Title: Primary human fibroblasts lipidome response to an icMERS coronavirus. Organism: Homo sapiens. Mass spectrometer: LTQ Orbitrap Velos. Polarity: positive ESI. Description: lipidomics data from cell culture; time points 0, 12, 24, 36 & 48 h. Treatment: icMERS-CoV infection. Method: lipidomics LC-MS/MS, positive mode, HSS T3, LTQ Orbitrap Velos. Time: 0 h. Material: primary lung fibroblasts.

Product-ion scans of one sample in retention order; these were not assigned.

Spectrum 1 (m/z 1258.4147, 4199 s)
706.722 100
1241.364 89
655.746 61
1240.326 59
682.834 36
457.441 28
654.189 26
1068.144 25
1201.286 25
1002.933 24
917.062 24
1164.513 23
1204.322 22
898.861 21
476.775 20
770.837 19
1200.205 19
707.324 18

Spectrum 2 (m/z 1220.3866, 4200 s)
369.187 100
370.157 80
371.181 77
1202.096 75
295.157 73
297.077 59
282.113 53
300.084 48
281.119 40
282.945 38
300.876 35
608.414 32
617.656 31
372.228 24
284.087 24
299.287 23
1203.047 22
296.329 21

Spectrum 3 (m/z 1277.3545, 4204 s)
355.087 100
429.056 76
356.072 39
503.142 38
280.999 35
430.091 34
431.140 30
341.001 24
357.115 23
504.157 21
505.216 20
1261.332 17
342.054 16
326.983 12
299.061 11
415.134 11
325.075 9
282.106 9

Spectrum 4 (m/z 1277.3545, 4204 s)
355.057 100
429.106 85
281.014 66
356.115 50
340.990 45
430.212 35
503.200 30
342.058 22
1242.173 20
504.160 20
1260.300 19
324.976 18
415.238 14
266.964 11
652.640 10
578.256 9
416.105 9
359.033 9

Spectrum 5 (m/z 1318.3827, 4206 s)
1300.304 100
712.589 43
1301.333 35
1258.471 30
710.923 27
707.711 25
1262.071 23
1006.869 22
683.539 20
692.847 20
552.571 18
1259.119 18
709.667 17
1257.167 17
680.856 14
1060.304 14
682.718 13
1232.998 13

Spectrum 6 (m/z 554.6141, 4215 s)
535.874 100
536.911 4

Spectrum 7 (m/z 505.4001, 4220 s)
487.683 100
488.524 17
445.542 12
447.504 10
463.543 8
496.669 8
486.701 7
301.374 6
365.430 6
123.098 5
137.115 4
449.526 4
378.031 4
282.891 4
417.314 4
109.093 4
469.336 4
483.431 3

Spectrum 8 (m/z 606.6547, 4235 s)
588.740 100
589.737 27
298.351 19

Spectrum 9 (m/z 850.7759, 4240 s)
579.677 100
577.679 96
551.641 94
550.654 89
578.688 81
576.683 65
833.938 36
549.656 29
552.658 23
553.657 21
575.676 16
605.717 11
604.711 10
548.701 5
833.176 5
184.059 5
791.865 3
815.786 3

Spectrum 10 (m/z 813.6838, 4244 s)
184.010 100
795.894 40
539.654 12
538.649 11
753.745 11
795.009 7
755.971 7
540.693 6
553.637 5
525.680 5
754.798 5
554.667 4
557.668 3
567.697 3
184.903 3
753.015 3
571.646 3
566.668 2

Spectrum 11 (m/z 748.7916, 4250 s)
713.838 100
183.988 87
731.923 25
695.798 14
730.946 13
713.016 6
674.907 5
364.137 3
607.750 2
655.854 2

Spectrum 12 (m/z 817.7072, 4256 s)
184.010 100
799.848 35
184.982 24
186.000 9
799.079 5
561.683 3
560.647 3
574.668 3
